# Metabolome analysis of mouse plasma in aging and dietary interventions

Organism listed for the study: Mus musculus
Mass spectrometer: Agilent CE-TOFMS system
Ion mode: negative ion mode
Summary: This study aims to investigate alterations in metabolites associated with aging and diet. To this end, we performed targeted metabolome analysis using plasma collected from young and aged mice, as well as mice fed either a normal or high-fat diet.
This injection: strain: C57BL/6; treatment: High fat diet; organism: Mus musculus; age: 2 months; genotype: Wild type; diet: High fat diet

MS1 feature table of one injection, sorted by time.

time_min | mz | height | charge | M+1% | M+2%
16.80 | 144.996 | 1.5e3 | - | - | -
16.81 | 120.747 | 3.2e3 | - | - | -
16.82 | 58.972 | 4.4e3 | - | - | -
16.82 | 120.715 | 3.2e3 | - | - | -
16.82 | 118.349 | 2.2e3 | - | - | -
16.82 | 118.565 | 2.0e3 | - | - | -
16.82 | 77.023 | 1.5e3 | - | - | -
16.83 | 122.975 | 3.3e3 | - | - | -
16.83 | 120.792 | 3.1e3 | - | - | -
16.83 | 134.047 | 2.2e3 | - | - | -
16.83 | 61.381 | 2.0e3 | - | - | -
16.83 | 61.682 | 1.5e3 | - | - | -
16.84 | 120.868 | 2.6e3 | - | - | -
16.84 | 62.136 | 1.3e3 | - | - | -
16.85 | 92.147 | 8.1e3 | - | - | -
16.85 | 118.666 | 1.8e3 | - | - | -
16.87 | 58.937 | 4.9e3 | - | - | -
16.87 | 60.854 | 2.8e3 | - | - | -
16.88 | 59.891 | 8.4e3 | - | - | -
16.88 | 60.446 | 4.1e3 | - | - | -
16.88 | 194.989 | 1.7e3 | - | - | -
16.90 | 152.059 | 1.5e3 | - | - | -
16.93 | 60.708 | 3.1e3 | - | - | -
16.93 | 61.545 | 1.7e3 | - | - | -
16.94 | 118.755 | 1.7e3 | - | - | -
16.94 | 150.048 | 1.3e3 | - | - | -
16.95 | 120.690 | 3.3e3 | - | - | -
16.95 | 60.818 | 2.8e3 | - | - | -
16.95 | 92.269 | 2.8e3 | - | - | -
16.95 | 61.327 | 2.0e3 | - | - | -
16.95 | 89.024 | 1.8e3 | - | - | -
16.95 | 61.691 | 1.7e3 | - | - | -
16.96 | 60.166 | 7.3e3 | - | - | -
16.96 | 60.148 | 7.1e3 | - | - | -
16.96 | 682.022 | 1.8e3 | 1 | 54 | -
16.96 | 62.204 | 1.4e3 | - | - | -
16.97 | 58.722 | 4.2e3 | - | - | -
16.97 | 61.363 | 2.2e3 | - | - | -
16.97 | 294.981 | 1.4e3 | - | - | -
16.98 | 120.504 | 4.2e3 | - | - | -
16.98 | 118.552 | 2.0e3 | - | - | -
17.00 | 120.677 | 3.2e3 | - | - | -
17.00 | 134.043 | 2.4e3 | - | - | -
17.00 | 118.983 | 1.8e3 | - | - | -
17.00 | 61.491 | 1.8e3 | - | - | -
17.01 | 60.500 | 4.0e3 | - | - | -
17.01 | 92.291 | 2.7e3 | - | - | -
17.01 | 92.336 | 2.6e3 | - | - | -
17.01 | 118.927 | 1.9e3 | - | - | -
17.01 | 61.527 | 1.7e3 | - | - | -
17.02 | 94.016 | 4.5e3 | - | - | -
17.03 | 92.397 | 2.2e3 | - | - | -
17.04 | 59.918 | 8.0e3 | - | - | -
17.04 | 58.528 | 2.8e3 | - | - | -
17.05 | 121.393 | 2.0e3 | - | - | -
17.05 | 117.958 | 1.6e3 | - | - | -
17.06 | 92.131 | 8.5e3 | - | - | -
17.06 | 92.191 | 3.8e3 | - | - | -
17.06 | 62.024 | 2.5e3 | - | - | -
17.07 | 61.810 | 1.4e3 | - | - | -
17.08 | 58.900 | 4.4e3 | - | - | -
17.08 | 58.633 | 4.0e3 | - | - | -
17.08 | 247.064 | 1.4e3 | - | - | -
17.10 | 61.089 | 3.0e3 | - | - | -
17.11 | 92.291 | 2.8e3 | - | - | -
17.11 | 61.710 | 1.6e3 | - | - | -
17.12 | 233.064 | 4.9e3 | - | - | -
17.13 | 118.932 | 1.9e3 | - | - | -
17.14 | 58.971 | 4.5e3 | - | - | -
17.14 | 682.023 | 2.0e3 | - | - | -
17.14 | 121.650 | 1.8e3 | - | - | -
17.14 | 121.816 | 1.6e3 | - | - | -
17.16 | 106.021 | 1.6e3 | - | - | -
17.17 | 92.380 | 2.2e3 | - | - | -
17.17 | 118.673 | 1.8e3 | - | - | -
17.17 | 121.611 | 1.7e3 | - | - | -
17.19 | 92.336 | 2.5e3 | - | - | -
17.19 | 94.991 | 1.7e3 | - | - | -
17.20 | 60.446 | 4.2e3 | - | - | -
17.21 | 121.214 | 2.5e3 | - | - | -
17.21 | 696.027 | 1.5e3 | - | - | -
17.23 | 144.996 | 1.7e3 | - | - | -
17.24 | 119.974 | 6.9e3 | - | - | -
17.24 | 60.166 | 6.8e3 | - | - | -
17.24 | 122.047 | 2.6e3 | - | - | -
17.24 | 121.419 | 2.0e3 | - | - | -
17.25 | 121.143 | 3.0e3 | - | - | -
17.27 | 92.162 | 4.7e3 | - | - | -
17.27 | 123.992 | 2.0e3 | - | - | -
17.29 | 61.190 | 2.4e3 | - | - | -
17.29 | 91.038 | 2.1e3 | - | - | -
17.29 | 124.034 | 1.7e3 | - | - | -
17.30 | 61.098 | 3.1e3 | - | - | -
17.30 | 120.971 | 2.5e3 | - | - | -
17.30 | 61.527 | 1.7e3 | - | - | -
17.30 | 61.851 | 1.4e3 | - | - | -
17.31 | 59.882 | 8.7e3 | - | - | -
17.31 | 61.586 | 1.7e3 | - | - | -
17.31 | 65.998 | 1.6e3 | - | - | -
17.31 | 124.039 | 1.5e3 | - | - | -
